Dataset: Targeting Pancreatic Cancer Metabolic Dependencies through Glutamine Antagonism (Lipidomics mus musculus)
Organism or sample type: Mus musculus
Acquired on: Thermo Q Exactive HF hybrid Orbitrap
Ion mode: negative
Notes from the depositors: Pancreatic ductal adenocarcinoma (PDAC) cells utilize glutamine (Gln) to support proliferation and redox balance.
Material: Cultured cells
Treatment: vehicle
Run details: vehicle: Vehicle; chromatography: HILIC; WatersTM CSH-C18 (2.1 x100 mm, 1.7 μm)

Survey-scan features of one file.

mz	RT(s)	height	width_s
749.5890	948	6.9e4	4
859.6645	948	6.4e4	5
782.6081	948	6.2e4	10
701.6071	948	6.2e4	5
832.6452	948	6.0e4	4
689.5738	948	5.6e4	7
670.5721	948	3.7e4	11
698.6314	948	2.3e4	4
632.5993	948	1.9e4	9
792.5827	948	1.6e4	8
841.5708	948	1.4e4	7
806.5980	948	9.8e3	8
808.6248	948	8.8e3	15
864.6114	948	7.6e3	5
666.5341	948	6.4e3	7
610.5618	948	6.3e3	15
663.5577	949	6.2e4	11
731.5845	949	2.8e4	5
862.7082	949	1.9e4	8
716.6320	949	1.8e4	9
649.5417	949	1.0e4	8
624.5581	950	5.2e4	5
687.5578	950	4.3e4	9
614.5291	950	3.4e4	6
732.5910	950	2.6e4	6
885.7078	950	2.3e4	6
981.7265	950	2.1e4	5
666.6051	952	7.1e4	7
707.6399	952	6.0e4	11
721.6111	952	4.9e4	5
928.7033	952	4.6e4	7
840.6113	952	3.9e4	7
642.5618	952	2.7e4	8
810.6394	952	2.6e4	4
866.6264	952	2.3e4	7
718.6365	952	2.2e4	7
694.5922	952	1.8e4	5
843.5856	952	1.8e4	7
731.6166	952	8.4e3	12
902.6858	953	4.6e4	9
623.5262	953	2.0e4	4
658.5724	953	1.4e4	15
730.6480	953	1.3e4	9
554.3708	953	1.0e4	49
741.6252	953	1.0e4	8
794.5623	953	8.7e3	51
620.5995	953	8.4e3	14
698.6053	953	8.1e3	9
1023.6983	954	6.0e4	6
799.6706	954	5.1e4	6
934.6412	954	3.2e4	6
961.6596	954	2.6e4	6
1009.6824	954	2.5e4	6
1040.6889	954	2.4e4	6
1013.6695	954	2.3e4	6
627.5208	954	1.7e4	20
1026.6732	954	1.5e4	6
564.4018	954	1.2e4	73
494.2219	954	1.1e4	7
733.5850	954	9.7e3	70
506.1480	954	8.6e3	27
560.2484	954	7.5e3	16
692.5414	954	7.2e3	11
840.5680	954	7.0e3	54
537.3649	954	6.7e3	9
379.2524	954	6.4e3	19
459.1617	956	7.0e3	27
613.5419	957	6.4e4	6
641.5379	957	2.9e4	7
615.5133	958	5.2e4	6
625.5419	958	4.5e4	6
693.5684	958	4.4e4	13
1489.3560	958	2.8e4	6
1487.3568	958	2.6e4	6
683.5400	958	2.5e4	7
651.5578	958	2.4e4	8
642.5314	958	1.8e4	6
826.6350	958	1.7e4	5
631.5082	958	1.6e4	6
719.5841	958	1.3e4	6
711.5616	958	1.0e4	5
412.2167	958	7.0e3	29
697.6107	960	6.1e4	5
794.4091	960	2.5e4	8
420.2427	960	8.4e3	40
927.6260	960	6.7e3	11
850.6342	961	7.0e4	5
896.7214	961	5.3e4	5
800.6187	961	3.9e4	5
899.6956	961	2.5e4	7
621.4688	961	8.0e3	5
523.2566	961	6.5e3	56
671.5952	963	2.5e4	7
771.6478	963	1.6e4	7
768.6730	963	1.2e4	10
765.5202	963	9.4e3	33
722.6308	964	6.3e4	5
902.8556	964	4.9e4	5
930.8867	964	4.6e4	5
788.6396	964	4.4e4	5
928.6640	964	4.0e4	6
709.2758	964	3.4e4	5
1343.9018	964	3.3e4	6
736.6466	964	3.2e4	5
768.6520	964	3.2e4	5
726.5407	964	3.1e4	10
358.9951	964	2.6e4	112
886.6974	964	2.5e4	7
706.3033	964	2.2e4	9
733.5999	964	2.0e4	10
1317.8860	964	2.0e4	7
804.6035	964	1.9e4	9
778.6574	964	1.6e4	9
970.6687	964	1.5e4	6
374.3276	964	1.4e4	32
529.2737	964	1.2e4	52
389.2731	964	1.1e4	35
508.9854	964	1.0e4	34
435.1700	964	9.7e3	15
583.2461	964	9.1e3	182
772.6240	964	8.3e3	12
477.1980	964	7.2e3	56
516.9841	964	7.0e3	39
523.0013	964	7.0e3	127
957.7263	966	4.6e4	6
878.6973	966	3.9e4	6
851.6785	966	3.0e4	5
764.5507	966	2.9e4	7
437.4364	966	2.8e4	10
709.9535	966	2.0e4	6
426.9821	966	1.6e4	15
455.0138	966	1.5e4	74
764.6419	966	1.2e4	9
801.6051	966	1.2e4	90
413.1558	966	1.1e4	45
715.6214	966	1.0e4	11
853.6096	966	8.9e3	127
362.9820	966	6.8e3	31
856.5868	966	6.3e3	45
664.6253	967	5.8e4	5
752.5507	967	5.6e4	6
708.6074	967	5.1e4	6
517.3934	967	2.4e4	70
718.6354	967	2.4e4	6
501.2426	967	2.0e4	257
440.9982	967	1.7e4	93
650.6102	967	1.6e4	9
683.2798	967	1.6e4	6
745.6321	967	1.5e4	17
375.9851	967	1.3e4	34
1370.9212	967	1.2e4	7
718.6113	967	1.1e4	18
448.2741	967	8.2e3	196
553.3706	967	7.7e3	49
919.6023	967	7.2e3	13
374.9923	969	8.5e3	118
390.0012	969	8.2e3	73
413.2705	970	7.4e3	58
914.7234	971	2.5e4	9
1562.3750	971	2.4e4	5
655.5827	971	2.1e4	6
864.6627	971	8.0e3	6
691.5892	973	3.2e4	7
970.7108	973	1.1e4	5
865.6660	973	9.9e3	4
652.6083	973	9.7e3	6
875.6954	974	6.7e4	5
848.6763	974	6.7e4	5
721.5995	974	8.2e3	8
469.0294	974	6.4e3	22
648.6312	975	5.5e4	4
808.6146	975	5.1e4	5
732.6645	975	4.9e4	5
681.5094	975	4.7e4	22
655.5524	975	4.3e4	10
645.5326	975	2.8e4	21
695.5844	975	2.1e4	6
691.5376	975	2.1e4	33
787.5571	975	1.4e4	13
653.5738	975	1.1e4	9
724.6474	975	9.9e3	12
784.6236	977	5.2e4	6
740.6423	977	1.9e4	5
810.6421	977	1.1e4	9
729.5642	977	6.2e3	17
884.7212	978	2.6e4	5
755.6531	978	1.9e4	12
861.6827	978	9.9e3	10
831.5424	978	9.6e3	56
752.6785	978	9.6e3	11
728.6344	978	8.9e3	5
679.5895	978	6.6e3	6
509.1745	978	6.5e3	166
720.6523	979	5.8e4	7
737.6427	979	4.4e4	7
696.6077	979	3.7e4	8
956.7352	979	1.4e4	5
717.6047	979	1.3e4	4
726.6630	980	5.1e4	5
1345.9192	980	4.8e4	7
